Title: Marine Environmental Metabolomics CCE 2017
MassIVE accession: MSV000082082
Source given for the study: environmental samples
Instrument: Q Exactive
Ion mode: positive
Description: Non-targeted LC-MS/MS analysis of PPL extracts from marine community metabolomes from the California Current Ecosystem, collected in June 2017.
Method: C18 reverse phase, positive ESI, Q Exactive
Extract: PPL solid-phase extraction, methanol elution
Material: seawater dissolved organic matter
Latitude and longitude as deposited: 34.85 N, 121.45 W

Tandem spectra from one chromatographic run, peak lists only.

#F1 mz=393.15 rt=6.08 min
[241.1228, 15.3] / [269.0913, 22.1] / [269.1179, 16.9] / [287.1281, 16.2] / [297.1486, 14.5] / [315.1228, 19.3] / [357.1722, 17.1] / [361.1293, 18.6] / [375.1440, 26.2] / [393.1534, 100.0]

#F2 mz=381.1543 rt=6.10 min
[215.1072, 30.5] / [229.1223, 25.8] / [257.1172, 28.9] / [275.1280, 23.8] / [285.1121, 27.4] / [303.1229, 33.3] / [317.1388, 29.4] / [363.1440, 33.5] / [363.1823, 26.4] / [381.1534, 100.0]

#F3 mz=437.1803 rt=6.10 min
[253.1216, 61.7] / [281.1169, 61.7] / [299.1275, 75.2] / [313.1430, 88.0] / [341.1386, 91.6] / [359.1499, 100.0] / [373.1670, 65.2] / [377.1613, 64.4] / [401.1563, 70.3] / [419.1690, 85.7]

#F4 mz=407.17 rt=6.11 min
[283.1320, 17.8] / [301.1431, 15.9] / [311.1273, 14.6] / [329.1380, 16.9] / [343.1542, 22.8] / [347.1502, 15.2] / [361.1654, 14.8] / [375.1457, 17.7] / [389.1577, 27.2] / [407.1693, 100.0]

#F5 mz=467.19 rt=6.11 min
[211.1123, 17.8] / [283.1323, 21.4] / [325.1434, 20.9] / [343.1553, 19.0] / [371.1498, 25.2] / [389.1588, 19.2] / [431.1656, 18.2] / [435.1708, 23.4] / [449.1827, 33.2] / [467.1913, 100.0]

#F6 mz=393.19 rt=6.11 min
[241.1224, 66.6] / [287.1277, 74.8] / [315.1226, 81.6] / [329.1387, 81.5] / [347.1500, 82.8] / [357.1704, 70.6] / [361.1311, 74.6] / [375.1440, 98.2] / [375.1819, 74.3] / [393.1919, 100.0]

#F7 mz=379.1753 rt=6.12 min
[227.1074, 29.8] / [241.1227, 29.2] / [255.1376, 33.5] / [283.1326, 31.8] / [301.1431, 36.2] / [315.1588, 44.2] / [333.1701, 36.7] / [343.1545, 33.7] / [361.1655, 58.4] / [379.1756, 100.0]

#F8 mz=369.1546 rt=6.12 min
[203.1071, 22.8] / [231.1022, 27.2] / [245.1175, 28.6] / [273.1118, 27.4] / [291.1222, 34.0] / [319.1178, 22.0] / [333.1324, 20.5] / [337.1262, 22.1] / [351.1398, 20.6] / [369.1514, 100.0]

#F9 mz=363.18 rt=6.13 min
[257.1535, 40.1] / [271.1333, 35.2] / [285.1121, 37.2] / [299.1640, 54.0] / [303.1594, 37.9] / [317.1383, 41.8] / [327.1596, 36.8] / [345.1332, 51.2] / [345.1704, 67.9] / [363.1814, 100.0]

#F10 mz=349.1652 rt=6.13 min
[157.1015, 22.0] / [229.1226, 24.1] / [243.1380, 25.0] / [257.1539, 22.4] / [271.1330, 27.9] / [285.1485, 36.0] / [303.1591, 37.5] / [313.1433, 25.1] / [331.1547, 46.6] / [349.1657, 100.0]

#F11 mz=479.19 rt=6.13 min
[83.0494, 15.1] / [95.0492, 14.2] / [161.0964, 14.9] / [173.0966, 15.6] / [253.1220, 14.0] / [383.1494, 17.9] / [401.1620, 19.1] / [443.1707, 14.2] / [447.1667, 15.5] / [479.1955, 100.0]

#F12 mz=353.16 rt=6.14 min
[215.1071, 41.8] / [229.1226, 42.6] / [257.1175, 40.5] / [275.1277, 57.0] / [289.1434, 49.6] / [293.1384, 33.4] / [307.1538, 36.1] / [317.1382, 37.3] / [335.1489, 69.2] / [353.1589, 100.0]

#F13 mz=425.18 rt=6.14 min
[241.1234, 49.8] / [287.1279, 62.1] / [301.1432, 47.3] / [315.1224, 46.6] / [329.1383, 60.6] / [347.1498, 54.8] / [361.1683, 46.1] / [375.1452, 54.4] / [407.1697, 58.0] / [407.2172, 100.0]

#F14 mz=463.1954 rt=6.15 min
[95.0491, 14.6] / [107.0858, 12.1] / [109.0651, 12.1] / [385.1652, 17.9] / [399.1827, 15.3] / [427.1765, 19.5] / [431.1827, 14.7] / [445.1910, 14.4] / [447.3474, 19.7] / [463.1995, 100.0]

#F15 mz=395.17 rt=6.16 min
[118.0864, 27.3] / [229.1223, 21.4] / [257.1174, 25.8] / [271.1328, 24.5] / [299.1275, 28.1] / [317.1382, 27.8] / [331.1542, 29.9] / [363.1476, 21.9] / [377.1588, 36.4] / [395.1690, 100.0]

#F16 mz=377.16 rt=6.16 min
[129.0548, 32.3] / [167.1430, 24.7] / [225.1279, 18.4] / [239.1646, 20.7] / [271.1333, 18.0] / [299.1280, 18.2] / [313.1432, 22.3] / [331.1543, 24.3] / [359.1495, 35.4] / [377.1592, 100.0]

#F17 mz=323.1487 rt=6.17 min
[199.1117, 31.3] / [203.1071, 34.4] / [217.1226, 41.6] / [231.1376, 27.9] / [245.1170, 44.4] / [259.1330, 35.8] / [277.1436, 32.2] / [305.1382, 63.8] / [305.1745, 30.8] / [323.1481, 100.0]

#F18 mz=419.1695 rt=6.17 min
[267.1381, 11.5] / [313.1438, 15.0] / [327.1602, 10.2] / [341.1397, 10.7] / [355.1533, 11.5] / [373.1624, 10.7] / [387.1475, 13.0] / [401.1558, 21.8] / [401.2052, 10.1] / [419.1699, 100.0]

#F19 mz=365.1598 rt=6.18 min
[199.1123, 21.7] / [241.1227, 26.7] / [245.1167, 22.5] / [259.1324, 24.4] / [287.1279, 30.5] / [301.1432, 32.3] / [319.1543, 27.8] / [333.1376, 21.5] / [347.1496, 34.9] / [365.1591, 100.0]

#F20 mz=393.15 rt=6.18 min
[241.1221, 16.7] / [269.1175, 17.0] / [287.1281, 16.0] / [315.1226, 15.9] / [329.1396, 16.7] / [329.1751, 15.7] / [361.1328, 15.9] / [375.1391, 22.5] / [375.1880, 15.4] / [393.1530, 100.0]

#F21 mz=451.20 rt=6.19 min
[95.0493, 57.0] / [253.1239, 64.9] / [327.1235, 69.1] / [327.1557, 64.1] / [355.1544, 84.0] / [369.1703, 61.8] / [373.1678, 71.1] / [387.1862, 71.6] / [419.1338, 60.1] / [433.1927, 100.0]

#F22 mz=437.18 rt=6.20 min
[253.1230, 57.5] / [299.1276, 67.6] / [313.1432, 56.7] / [341.1395, 57.2] / [355.1544, 58.7] / [359.1495, 69.6] / [373.1672, 65.3] / [401.1539, 53.3] / [405.1592, 71.2] / [419.1695, 100.0]

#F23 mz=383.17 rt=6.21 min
[217.1227, 43.9] / [245.1175, 43.1] / [259.1331, 48.6] / [273.1121, 41.5] / [287.1274, 69.9] / [305.1378, 62.3] / [319.1544, 46.2] / [351.1447, 44.5] / [365.1593, 59.5] / [383.1734, 100.0]

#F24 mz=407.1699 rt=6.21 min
[241.1221, 14.9] / [255.1390, 16.0] / [297.1480, 14.7] / [301.1437, 16.5] / [329.1384, 22.3] / [343.1548, 18.3] / [361.1645, 17.7] / [375.1463, 15.7] / [389.1571, 28.6] / [407.1691, 100.0]

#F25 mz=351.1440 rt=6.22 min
[245.1168, 21.8] / [273.1125, 20.1] / [273.1485, 20.8] / [287.1280, 19.0] / [287.1639, 24.5] / [305.1382, 21.7] / [315.1586, 23.6] / [333.1328, 24.2] / [333.1701, 35.5] / [351.1424, 100.0]

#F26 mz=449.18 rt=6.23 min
[237.1277, 12.2] / [325.1434, 13.7] / [367.1512, 10.5] / [371.1478, 16.4] / [385.1629, 10.7] / [417.1598, 12.2] / [431.1655, 14.5] / [431.2126, 10.0] / [447.3473, 16.8] / [449.1853, 100.0]

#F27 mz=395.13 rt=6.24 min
[229.1227, 9.4] / [257.1173, 8.8] / [271.1328, 11.8] / [299.1273, 10.6] / [317.1385, 12.2] / [331.1540, 12.5] / [345.1339, 8.2] / [359.1479, 8.8] / [377.1597, 14.9] / [395.1313, 100.0]

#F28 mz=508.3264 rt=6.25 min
[93.0699, 6.6] / [110.0965, 93.1] / [136.1122, 10.2] / [246.1852, 10.3] / [290.2114, 7.6] / [410.3035, 4.6] / [416.3169, 8.4] / [434.3273, 19.1] / [472.3063, 27.1] / [490.3168, 100.0]

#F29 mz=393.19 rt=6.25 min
[241.1223, 57.9] / [269.1169, 51.2] / [287.1277, 55.3] / [315.1222, 52.9] / [315.1588, 54.3] / [329.1384, 54.2] / [357.1697, 52.7] / [375.1435, 71.8] / [375.1823, 68.4] / [393.1923, 100.0]

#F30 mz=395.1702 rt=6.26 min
[215.1073, 27.0] / [257.1175, 34.2] / [271.1329, 41.1] / [299.1276, 36.0] / [317.1386, 44.3] / [331.1543, 34.8] / [349.1662, 25.7] / [359.1492, 25.8] / [377.1591, 41.5] / [395.1698, 100.0]

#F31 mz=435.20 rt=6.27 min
[211.1122, 56.0] / [311.1281, 60.9] / [311.1643, 54.2] / [339.1227, 54.9] / [357.1329, 61.6] / [371.1898, 73.4] / [399.1852, 60.3] / [403.1346, 79.9] / [417.1512, 56.4] / [417.1991, 100.0]

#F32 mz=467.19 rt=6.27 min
[109.0650, 23.5] / [227.1068, 21.2] / [283.1325, 24.0] / [343.1549, 21.4] / [357.1330, 23.5] / [371.1500, 29.1] / [389.1615, 27.8] / [417.1566, 24.2] / [449.1808, 23.9] / [467.1938, 100.0]

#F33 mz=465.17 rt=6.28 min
[95.0491, 10.5] / [119.0854, 10.2] / [159.1496, 8.9] / [253.1230, 10.8] / [281.1160, 11.9] / [421.1866, 9.5] / [433.1430, 10.1] / [447.2153, 9.3] / [447.3467, 9.6] / [465.1713, 100.0]

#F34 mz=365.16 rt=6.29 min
[241.1225, 22.1] / [259.1322, 20.1] / [273.1484, 20.8] / [287.1275, 30.7] / [301.1430, 27.3] / [305.1386, 19.8] / [319.1537, 25.5] / [347.1490, 37.5] / [347.1864, 20.3] / [365.1582, 100.0]

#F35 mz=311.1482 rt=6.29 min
[109.1013, 21.6] / [187.1119, 18.3] / [191.1067, 14.0] / [205.1225, 43.9] / [215.1070, 21.9] / [233.1174, 84.5] / [237.1679, 15.5] / [261.1119, 15.7] / [265.1433, 100.0] / [311.1481, 47.2]

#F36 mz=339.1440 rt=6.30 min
[173.0962, 30.8] / [215.1072, 37.3] / [219.1021, 30.0] / [233.1171, 35.9] / [261.1116, 48.1] / [275.1281, 30.0] / [293.1383, 33.6] / [321.1333, 52.5] / [321.1700, 32.1] / [339.1425, 100.0]

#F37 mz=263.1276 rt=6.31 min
[105.0699, 27.4] / [121.0649, 26.8] / [133.0648, 16.7] / [135.0805, 25.9] / [151.0755, 71.1] / [175.1118, 21.9] / [189.1273, 32.3] / [217.1226, 100.0] / [235.1329, 27.9] / [263.1281, 42.9]

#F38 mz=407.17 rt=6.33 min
[255.1368, 15.4] / [283.1326, 14.7] / [301.1436, 14.4] / [329.1384, 20.2] / [343.1546, 20.9] / [361.1651, 17.0] / [371.1461, 16.1] / [375.1463, 17.2] / [389.1571, 24.9] / [407.1698, 100.0]

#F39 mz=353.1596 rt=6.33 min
[173.0962, 31.9] / [215.1070, 36.4] / [229.1224, 39.0] / [257.1174, 33.1] / [275.1281, 47.3] / [289.1436, 40.5] / [303.1227, 34.4] / [307.1536, 38.0] / [335.1489, 50.5] / [353.1583, 100.0]

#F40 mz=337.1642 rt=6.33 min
[203.1071, 21.7] / [217.1223, 23.6] / [231.0767, 25.6] / [231.1376, 23.6] / [259.1330, 31.9] / [273.1486, 36.2] / [291.1592, 26.9] / [301.1430, 26.7] / [319.1543, 52.3] / [337.1639, 100.0]

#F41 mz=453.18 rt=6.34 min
[109.0651, 82.0] / [269.1158, 93.0] / [283.1310, 83.5] / [315.1206, 91.6] / [357.1288, 85.1] / [375.1415, 100.0] / [389.1575, 83.8] / [421.1471, 83.3] / [435.1566, 88.8] / [447.3486, 86.1]

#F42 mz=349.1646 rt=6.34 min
[229.1220, 23.3] / [243.1380, 32.0] / [257.1535, 28.2] / [271.1331, 32.2] / [285.1486, 40.9] / [289.1437, 25.8] / [303.1589, 40.7] / [313.1430, 23.2] / [331.1542, 59.2] / [349.1650, 100.0]

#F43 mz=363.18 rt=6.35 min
[257.1169, 35.2] / [271.1332, 26.4] / [285.1485, 32.8] / [299.1639, 39.8] / [317.1384, 31.1] / [317.1747, 29.0] / [327.1590, 35.7] / [345.1333, 27.6] / [345.1706, 63.2] / [363.1811, 100.0]

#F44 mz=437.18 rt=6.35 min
[253.1233, 16.1] / [299.1275, 19.7] / [313.1431, 20.8] / [341.1383, 20.0] / [359.1492, 26.8] / [373.1654, 15.6] / [401.1564, 18.9] / [405.1601, 19.9] / [419.1664, 25.5] / [437.1852, 100.0]

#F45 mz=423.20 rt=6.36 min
[81.0337, 97.0] / [141.0547, 91.0] / [175.0079, 75.4] / [215.1069, 61.8] / [285.1105, 73.6] / [317.1369, 67.7] / [327.1205, 72.9] / [345.1324, 100.0] / [391.1343, 66.5] / [405.1467, 91.4]

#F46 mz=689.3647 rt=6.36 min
[135.0683, 1.4] / [176.1072, 37.8] / [177.1150, 8.8] / [206.1179, 10.5] / [234.1133, 2.4] / [601.3490, 30.9] / [689.3662, 100.0]

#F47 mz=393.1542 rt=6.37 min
[241.1229, 14.3] / [269.1177, 15.5] / [287.1280, 15.4] / [301.1433, 14.9] / [315.1225, 15.0] / [329.1754, 17.8] / [361.1280, 15.9] / [375.1432, 16.5] / [375.1811, 21.0] / [393.1526, 100.0]

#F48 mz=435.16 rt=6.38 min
[119.0857, 9.1] / [297.1461, 10.9] / [311.1252, 8.5] / [357.1335, 8.9] / [371.1890, 10.1] / [399.1836, 8.9] / [403.1346, 8.4] / [417.1405, 12.8] / [417.2000, 12.4] / [435.1598, 100.0]

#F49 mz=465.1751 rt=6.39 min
[105.0700, 19.6] / [107.0857, 11.2] / [119.0857, 16.3] / [381.2391, 16.6] / [387.1412, 12.7] / [429.1978, 13.5] / [433.1455, 17.3] / [447.2104, 14.7] / [447.3438, 12.1] / [465.1692, 100.0]

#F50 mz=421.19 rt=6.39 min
[255.1380, 22.7] / [283.1325, 23.3] / [297.1479, 24.2] / [325.1430, 28.0] / [343.1549, 29.2] / [357.1704, 23.2] / [375.1822, 25.5] / [385.1645, 21.7] / [403.1774, 41.8] / [421.1889, 100.0]

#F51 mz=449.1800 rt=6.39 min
[173.0963, 8.2] / [283.1327, 11.2] / [325.1442, 11.4] / [339.1593, 9.5] / [371.1495, 12.9] / [385.1637, 11.1] / [403.1761, 8.1] / [417.1574, 9.5] / [431.1631, 14.2] / [449.1833, 100.0]

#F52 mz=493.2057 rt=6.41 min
[95.0492, 18.6] / [107.0856, 18.0] / [109.0651, 20.0] / [119.0856, 23.3] / [337.1426, 17.3] / [415.1778, 18.8] / [429.1935, 17.3] / [447.3474, 22.8] / [461.1825, 23.7] / [493.2070, 100.0]

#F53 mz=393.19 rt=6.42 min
[227.1076, 46.8] / [269.1175, 45.8] / [315.1225, 53.0] / [315.1588, 47.6] / [329.1386, 45.7] / [329.1753, 47.8] / [357.1700, 48.0] / [375.1436, 62.0] / [375.1814, 69.1] / [393.1922, 100.0]

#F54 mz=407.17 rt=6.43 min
[255.1383, 17.3] / [269.1173, 14.2] / [283.1330, 17.3] / [329.1386, 21.8] / [343.1549, 19.4] / [361.1651, 17.1] / [375.1437, 16.2] / [389.1595, 22.5] / [389.2007, 16.1] / [407.1691, 100.0]

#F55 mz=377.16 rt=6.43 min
[211.1124, 14.7] / [253.1222, 15.5] / [271.1329, 19.3] / [285.1484, 16.2] / [299.1281, 18.6] / [313.1431, 16.9] / [331.1541, 21.4] / [359.1490, 29.7] / [359.1870, 17.4] / [377.1588, 100.0]

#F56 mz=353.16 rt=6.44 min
[187.1120, 23.2] / [215.1070, 29.1] / [229.1227, 27.6] / [233.1168, 23.5] / [247.1322, 24.3] / [275.1279, 31.5] / [289.1436, 25.2] / [307.1541, 22.5] / [335.1491, 38.5] / [353.1582, 100.0]

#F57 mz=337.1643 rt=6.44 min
[199.1120, 60.8] / [217.1226, 56.6] / [231.1379, 59.9] / [245.1534, 61.6] / [259.1332, 84.1] / [273.1487, 100.0] / [291.1596, 75.1] / [301.1430, 65.7] / [301.2016, 70.4] / [319.1544, 97.3]

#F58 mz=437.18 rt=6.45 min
[253.1230, 15.5] / [285.1485, 15.9] / [299.1279, 17.8] / [313.1435, 15.3] / [341.1392, 18.1] / [359.1496, 26.8] / [373.1645, 16.4] / [405.1571, 25.3] / [419.1668, 22.7] / [437.1853, 100.0]

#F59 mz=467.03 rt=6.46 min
[81.0337, 99.5] / [91.0214, 13.2] / [139.0309, 31.9] / [140.0389, 28.5] / [141.0548, 71.0] / [153.0550, 15.4] / [183.0656, 16.4] / [218.9575, 100.0] / [449.0178, 20.6] / [467.0327, 25.6]

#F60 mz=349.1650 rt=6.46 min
[229.1230, 22.7] / [243.1376, 24.3] / [257.1537, 22.4] / [271.1329, 30.2] / [285.1486, 29.4] / [289.1437, 27.7] / [303.1588, 37.5] / [313.1432, 20.9] / [331.1542, 54.1] / [349.1650, 100.0]

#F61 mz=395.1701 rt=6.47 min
[229.1226, 26.2] / [257.1179, 35.0] / [271.1328, 37.3] / [299.1273, 29.2] / [317.1384, 37.3] / [331.1541, 36.5] / [359.1485, 26.3] / [363.1438, 27.7] / [377.1586, 35.5] / [395.1686, 100.0]

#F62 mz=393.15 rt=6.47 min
[227.1074, 14.4] / [269.1533, 14.7] / [315.1223, 16.1] / [315.1588, 13.9] / [329.1380, 14.8] / [329.1748, 15.5] / [347.1488, 14.7] / [375.1429, 15.6] / [375.1808, 20.1] / [393.1522, 100.0]

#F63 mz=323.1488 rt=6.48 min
[203.1067, 40.8] / [217.1227, 39.1] / [231.1017, 30.0] / [245.1173, 46.4] / [259.1324, 32.6] / [263.1281, 35.9] / [277.1436, 32.9] / [305.1376, 50.2] / [305.1744, 35.7] / [323.1476, 100.0]

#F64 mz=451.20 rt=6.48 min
[109.0652, 65.8] / [295.1324, 74.6] / [309.1486, 70.1] / [327.1593, 97.4] / [355.1545, 100.0] / [359.1502, 74.6] / [373.1675, 69.0] / [387.1853, 70.3] / [419.1811, 70.0] / [433.1894, 95.5]

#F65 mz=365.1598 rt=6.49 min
[227.1071, 23.4] / [241.1227, 21.9] / [259.1331, 26.6] / [287.1280, 26.2] / [301.1441, 23.4] / [305.1391, 22.8] / [319.1545, 25.5] / [347.1494, 36.4] / [347.1864, 24.6] / [365.1592, 100.0]

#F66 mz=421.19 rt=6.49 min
[283.1328, 19.6] / [297.1478, 23.3] / [325.1430, 22.1] / [343.1550, 24.6] / [357.1701, 29.1] / [375.1800, 18.7] / [385.1628, 18.9] / [389.1646, 20.4] / [403.1752, 33.1] / [421.1883, 100.0]

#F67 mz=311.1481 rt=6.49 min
[83.0493, 14.3] / [187.1120, 20.5] / [191.1068, 16.0] / [205.1225, 50.0] / [215.1071, 18.8] / [233.1175, 83.7] / [251.1273, 11.7] / [261.1120, 12.1] / [265.1434, 100.0] / [311.1474, 37.6]

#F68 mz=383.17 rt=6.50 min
[179.1066, 98.8] / [245.1176, 87.9] / [259.1332, 82.1] / [287.1276, 100.0] / [305.1381, 95.4] / [319.1542, 79.2] / [333.1334, 80.2] / [351.1454, 76.4] / [365.1595, 78.7] / [383.1753, 82.8]

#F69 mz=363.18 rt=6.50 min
[243.1378, 29.0] / [257.1178, 29.0] / [257.1540, 33.4] / [271.1690, 32.1] / [285.1489, 35.3] / [299.1639, 46.7] / [317.1751, 43.4] / [327.1598, 32.8] / [345.1710, 58.1] / [363.1815, 100.0]

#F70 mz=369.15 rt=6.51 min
[203.1070, 40.1] / [217.1228, 38.0] / [231.1021, 59.0] / [245.1179, 46.2] / [273.1123, 55.8] / [273.1484, 37.5] / [291.1228, 49.1] / [319.1176, 46.1] / [337.1252, 42.8] / [369.1521, 100.0]

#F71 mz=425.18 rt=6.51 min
[241.1229, 35.8] / [259.1324, 31.6] / [269.1171, 35.6] / [287.1276, 39.2] / [301.1434, 38.8] / [329.1382, 39.5] / [347.1497, 47.5] / [375.1457, 34.0] / [389.1567, 40.7] / [425.1834, 100.0]

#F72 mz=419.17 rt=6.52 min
[171.1168, 8.1] / [295.1322, 9.0] / [341.1391, 12.0] / [355.1535, 12.0] / [355.1948, 8.0] / [373.1648, 8.1] / [383.1905, 7.8] / [401.1531, 12.9] / [401.2049, 11.0] / [419.1684, 100.0]

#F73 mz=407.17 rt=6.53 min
[283.1324, 17.7] / [301.1430, 17.0] / [311.1273, 14.2] / [329.1386, 17.0] / [343.1545, 18.0] / [361.1648, 18.7] / [375.1444, 16.9] / [389.1560, 25.9] / [389.2790, 24.7] / [407.1685, 100.0]

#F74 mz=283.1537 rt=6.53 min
[107.0856, 49.9] / [113.0598, 54.8] / [125.0963, 30.6] / [181.0862, 100.0] / [181.1222, 46.0] / [205.1224, 38.5] / [223.1331, 91.2] / [225.1124, 51.0] / [265.1432, 71.0] / [283.1541, 43.1]

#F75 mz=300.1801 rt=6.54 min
[107.0856, 6.1] / [113.0597, 7.6] / [155.1069, 12.1] / [181.0862, 19.6] / [181.1222, 9.1] / [207.1020, 8.1] / [223.1332, 32.8] / [225.1125, 23.3] / [265.1435, 34.1] / [283.1539, 100.0]

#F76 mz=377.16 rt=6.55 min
[271.1332, 12.4] / [299.1280, 15.6] / [299.1638, 13.3] / [313.1435, 14.8] / [317.1394, 11.3] / [331.1546, 14.6] / [345.1352, 12.0] / [359.1494, 19.4] / [359.1874, 13.3] / [377.1588, 100.0]

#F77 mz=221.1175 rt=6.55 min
[83.0493, 14.4] / [85.0286, 38.6] / [133.1013, 9.6] / [137.0962, 25.0] / [161.0963, 100.0] / [163.0755, 15.4] / [165.0548, 54.0] / [175.1119, 7.8] / [203.1068, 55.0] / [221.1170, 26.5]

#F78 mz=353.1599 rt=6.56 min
[173.0960, 26.6] / [215.1071, 29.5] / [229.1223, 28.5] / [247.1326, 25.3] / [275.1273, 38.3] / [289.1436, 25.0] / [307.1539, 27.6] / [317.1373, 26.8] / [335.1479, 39.6] / [353.1587, 100.0]

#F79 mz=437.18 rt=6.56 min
[239.1072, 15.2] / [299.1277, 21.8] / [313.1430, 16.9] / [341.1387, 21.7] / [345.1339, 17.2] / [359.1492, 20.3] / [373.1664, 19.8] / [405.1551, 21.5] / [419.1648, 17.5] / [437.1838, 100.0]

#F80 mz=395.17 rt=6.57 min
[229.1226, 28.1] / [257.1169, 36.2] / [271.1327, 28.2] / [299.1274, 33.9] / [317.1381, 38.9] / [331.1536, 31.8] / [345.1341, 27.7] / [363.1460, 27.4] / [377.1599, 37.9] / [395.1689, 100.0]

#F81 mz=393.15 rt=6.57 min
[287.1280, 13.3] / [297.1483, 13.2] / [315.1229, 13.9] / [315.1588, 17.1] / [329.1747, 17.3] / [347.1488, 13.6] / [361.1249, 13.9] / [375.1433, 19.8] / [375.1816, 18.2] / [393.1525, 100.0]

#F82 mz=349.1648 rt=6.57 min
[229.1223, 22.2] / [243.1376, 31.8] / [257.1537, 21.6] / [271.1329, 28.7] / [285.1485, 34.4] / [289.1436, 22.5] / [303.1592, 32.5] / [313.1429, 19.4] / [331.1544, 48.1] / [349.1652, 100.0]

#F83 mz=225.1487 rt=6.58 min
[105.0700, 3.8] / [119.0857, 4.2] / [121.1013, 100.0] / [123.0806, 4.6] / [149.0963, 7.2] / [161.1328, 11.2] / [165.0912, 4.5] / [179.1432, 9.0] / [207.1382, 37.8] / [225.1487, 18.3]

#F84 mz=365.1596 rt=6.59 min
[227.1071, 23.1] / [241.1228, 24.9] / [255.1383, 21.4] / [259.1334, 23.0] / [287.1278, 30.6] / [301.1433, 22.7] / [305.1386, 22.4] / [347.1493, 30.4] / [347.1865, 29.0] / [365.1586, 100.0]

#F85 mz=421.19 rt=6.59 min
[227.1071, 16.5] / [255.1383, 17.8] / [297.1479, 21.9] / [315.1584, 19.8] / [325.1440, 19.5] / [343.1551, 24.3] / [357.1705, 21.9] / [389.1635, 20.8] / [403.1745, 32.4] / [421.1880, 100.0]

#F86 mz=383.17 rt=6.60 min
[199.1120, 53.7] / [245.1174, 70.9] / [259.1323, 82.8] / [273.1121, 54.5] / [287.1277, 77.0] / [305.1378, 85.1] / [319.1545, 55.8] / [333.1333, 63.9] / [365.1595, 67.1] / [383.1727, 100.0]

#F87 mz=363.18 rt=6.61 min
[257.1539, 37.9] / [273.0874, 48.3] / [285.1480, 51.1] / [299.1638, 50.9] / [317.1746, 37.4] / [320.1368, 54.1] / [321.1438, 39.1] / [327.1590, 45.8] / [345.1706, 76.9] / [363.1804, 100.0]

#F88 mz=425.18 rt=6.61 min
[269.1184, 40.2] / [301.1446, 40.8] / [315.1240, 37.1] / [329.1401, 50.2] / [333.0427, 56.0] / [347.1506, 38.4] / [375.1438, 37.6] / [393.1559, 40.3] / [407.1700, 38.4] / [425.1862, 100.0]

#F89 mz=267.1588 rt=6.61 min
[109.1013, 50.4] / [111.0442, 100.0] / [165.0548, 93.7] / [173.0964, 45.9] / [189.0913, 43.6] / [189.1274, 44.4] / [191.1068, 52.3] / [207.1017, 52.5] / [207.1378, 46.5] / [209.1174, 84.3]

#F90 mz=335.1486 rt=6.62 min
[159.1170, 18.5] / [215.1071, 20.3] / [229.1224, 23.2] / [243.1381, 20.3] / [271.1332, 22.8] / [271.1692, 19.6] / [289.1436, 31.6] / [317.1381, 30.3] / [317.1750, 28.6] / [335.1480, 100.0]

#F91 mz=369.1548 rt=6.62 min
[203.1068, 43.1] / [231.1021, 67.9] / [245.1174, 54.2] / [259.0969, 50.7] / [273.1128, 46.6] / [273.1475, 40.7] / [291.1225, 69.7] / [319.1176, 43.5] / [351.1424, 40.7] / [369.1518, 100.0]

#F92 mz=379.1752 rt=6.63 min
[227.1069, 17.2] / [241.1225, 20.7] / [255.1382, 24.7] / [283.1323, 20.4] / [301.1427, 28.6] / [315.1586, 29.1] / [333.1698, 17.2] / [343.1544, 24.0] / [361.1650, 39.2] / [379.1745, 100.0]

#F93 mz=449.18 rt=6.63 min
[107.0859, 9.4] / [135.0806, 9.8] / [283.1344, 9.2] / [353.1382, 9.6] / [371.1514, 11.3] / [385.2052, 9.8] / [417.1515, 12.9] / [431.1715, 10.7] / [431.2197, 10.7] / [449.1829, 100.0]

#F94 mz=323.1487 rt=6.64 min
[185.0965, 25.3] / [203.1069, 35.9] / [217.1226, 46.3] / [245.1170, 46.2] / [259.1329, 31.8] / [263.1279, 29.2] / [277.1433, 31.0] / [305.1378, 46.6] / [305.1742, 30.1] / [323.1477, 100.0]

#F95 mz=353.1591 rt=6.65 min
[173.0963, 24.4] / [215.1073, 26.5] / [229.1225, 24.8] / [247.1329, 22.4] / [275.1278, 33.2] / [289.1434, 21.9] / [307.1535, 22.2] / [321.1345, 21.2] / [335.1486, 31.1] / [353.1581, 100.0]

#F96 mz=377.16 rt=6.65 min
[253.1234, 12.7] / [271.1326, 16.2] / [299.1274, 19.9] / [313.1429, 15.5] / [313.1793, 12.2] / [317.1391, 13.1] / [331.1543, 18.3] / [359.1492, 26.5] / [359.1870, 17.4] / [377.1586, 100.0]

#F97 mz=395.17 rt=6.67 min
[229.1225, 24.0] / [257.1179, 25.7] / [271.1332, 30.5] / [299.1277, 23.5] / [317.1387, 37.7] / [331.1541, 28.6] / [345.1345, 24.1] / [363.1454, 26.8] / [377.1570, 34.1] / [395.1687, 100.0]

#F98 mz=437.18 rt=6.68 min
[109.0649, 15.0] / [201.0912, 13.8] / [271.1329, 14.7] / [313.1429, 19.2] / [341.1385, 20.2] / [359.1493, 22.0] / [387.1422, 16.7] / [405.1554, 21.5] / [419.1662, 22.5] / [437.1838, 100.0]

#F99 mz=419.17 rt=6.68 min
[211.1115, 6.6] / [281.1167, 6.4] / [327.1624, 7.1] / [355.1539, 8.5] / [373.1610, 7.3] / [383.1884, 8.2] / [387.1411, 8.1] / [401.1513, 10.9] / [401.2053, 9.6] / [419.1683, 100.0]

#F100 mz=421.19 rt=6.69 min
[283.1332, 21.5] / [297.1480, 20.5] / [315.1591, 20.5] / [325.1434, 20.1] / [343.1554, 23.0] / [357.1707, 27.3] / [385.1627, 19.3] / [389.1636, 19.4] / [403.1763, 40.0] / [421.1885, 100.0]

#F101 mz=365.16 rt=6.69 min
[227.1071, 24.0] / [241.1230, 22.8] / [259.1326, 25.4] / [287.1280, 32.4] / [301.1433, 24.3] / [319.1543, 27.2] / [329.1756, 23.8] / [347.1492, 31.6] / [347.1870, 29.1] / [365.1588, 100.0]

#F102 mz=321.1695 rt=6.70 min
[187.1122, 25.1] / [215.1073, 31.7] / [229.1226, 24.8] / [243.1375, 32.9] / [257.1540, 31.0] / [261.1479, 26.1] / [275.1642, 33.1] / [285.1486, 24.7] / [303.1591, 55.1] / [321.1698, 100.0]

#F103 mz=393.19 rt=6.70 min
[241.1225, 40.5] / [283.1329, 42.9] / [287.1279, 40.2] / [297.1482, 42.6] / [315.1220, 41.0] / [315.1592, 47.3] / [329.1750, 52.2] / [357.1705, 39.5] / [375.1826, 62.6] / [393.1928, 100.0]

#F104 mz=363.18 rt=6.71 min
[229.1225, 26.3] / [257.1541, 25.9] / [285.1484, 42.9] / [299.1638, 42.8] / [303.1593, 36.4] / [317.1750, 32.1] / [327.1590, 27.8] / [345.1328, 29.8] / [345.1703, 78.3] / [363.1806, 100.0]

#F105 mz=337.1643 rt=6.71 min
[171.1171, 29.1] / [213.1276, 26.7] / [217.1220, 26.1] / [231.1379, 31.5] / [245.1539, 25.3] / [259.1333, 38.0] / [273.1486, 34.6] / [291.1592, 29.0] / [319.1540, 49.2] / [337.1639, 100.0]

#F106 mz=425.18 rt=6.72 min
[269.1170, 27.4] / [287.1274, 29.3] / [301.1430, 25.3] / [315.1224, 32.4] / [329.1388, 37.0] / [347.1501, 35.3] / [375.1436, 32.3] / [393.1557, 27.2] / [407.1696, 30.8] / [425.1845, 100.0]

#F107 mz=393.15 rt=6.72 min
[269.1527, 15.7] / [297.1484, 14.5] / [301.1437, 15.0] / [315.1224, 13.6] / [315.1588, 17.4] / [329.1752, 15.2] / [357.1707, 15.7] / [375.1377, 14.2] / [375.1840, 17.4] / [393.1527, 100.0]

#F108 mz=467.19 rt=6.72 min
[109.0649, 16.4] / [283.1328, 16.9] / [329.1381, 18.7] / [343.1545, 17.8] / [371.1486, 18.0] / [389.1602, 16.5] / [435.1663, 20.5] / [447.3436, 15.2] / [449.1750, 18.2] / [467.1896, 100.0]

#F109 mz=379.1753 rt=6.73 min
[241.1230, 26.6] / [255.1382, 31.3] / [273.1487, 32.4] / [301.1428, 40.4] / [315.1590, 35.2] / [329.1384, 26.6] / [333.1700, 29.2] / [343.1544, 25.8] / [361.1643, 39.8] / [379.1750, 100.0]

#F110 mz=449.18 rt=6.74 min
[109.0649, 8.7] / [123.0802, 7.8] / [311.1299, 7.7] / [353.1398, 10.4] / [371.1494, 9.6] / [417.1539, 11.3] / [431.1588, 8.2] / [431.2184, 10.2] / [447.3462, 7.6] / [449.1808, 100.0]

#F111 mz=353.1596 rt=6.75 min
[187.1121, 27.2] / [215.1073, 27.7] / [229.1229, 32.6] / [247.1334, 25.3] / [275.1277, 40.5] / [293.1387, 24.8] / [303.1223, 24.6] / [307.1540, 26.1] / [335.1486, 32.7] / [353.1579, 100.0]

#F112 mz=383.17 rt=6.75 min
[217.1226, 49.1] / [227.1072, 58.8] / [245.1171, 68.8] / [259.1324, 69.1] / [273.1122, 58.8] / [287.1278, 59.0] / [305.1378, 76.5] / [333.1333, 59.8] / [351.1434, 53.6] / [383.1736, 100.0]

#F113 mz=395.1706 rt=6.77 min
[229.1224, 28.0] / [243.1380, 24.1] / [257.1173, 27.1] / [271.1326, 37.2] / [299.1275, 28.4] / [317.1387, 32.1] / [331.1540, 30.6] / [363.1452, 28.6] / [377.1594, 29.5] / [395.1682, 100.0]

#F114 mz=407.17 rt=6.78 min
[241.1230, 14.3] / [283.1333, 15.0] / [301.1437, 19.8] / [329.1389, 19.7] / [343.1550, 14.5] / [357.1344, 16.1] / [361.1649, 14.1] / [375.1415, 15.7] / [389.1553, 24.3] / [407.1692, 100.0]

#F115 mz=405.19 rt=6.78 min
[211.1120, 17.8] / [299.1645, 19.4] / [327.1229, 19.0] / [327.1598, 20.4] / [341.1759, 20.2] / [359.1870, 16.8] / [373.1251, 17.5] / [387.1360, 21.4] / [387.1834, 28.8] / [405.1921, 100.0]

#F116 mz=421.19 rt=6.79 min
[297.1478, 23.1] / [325.1437, 22.7] / [329.1390, 17.1] / [343.1550, 27.1] / [357.1696, 22.3] / [361.1661, 18.6] / [371.1496, 18.4] / [389.1637, 21.5] / [403.1728, 29.8] / [421.1868, 100.0]

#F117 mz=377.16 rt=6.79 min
[215.1069, 12.6] / [271.1331, 15.0] / [299.1276, 14.0] / [299.1645, 14.5] / [313.1432, 13.2] / [331.1541, 18.8] / [341.1759, 15.4] / [359.1491, 29.9] / [359.1868, 18.2] / [377.1588, 100.0]

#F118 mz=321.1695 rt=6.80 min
[201.1276, 25.9] / [215.1074, 29.9] / [229.1224, 28.2] / [243.1379, 28.4] / [257.1535, 35.3] / [261.1126, 27.6] / [275.1643, 40.1] / [285.1484, 28.5] / [303.1589, 56.0] / [321.1695, 100.0]
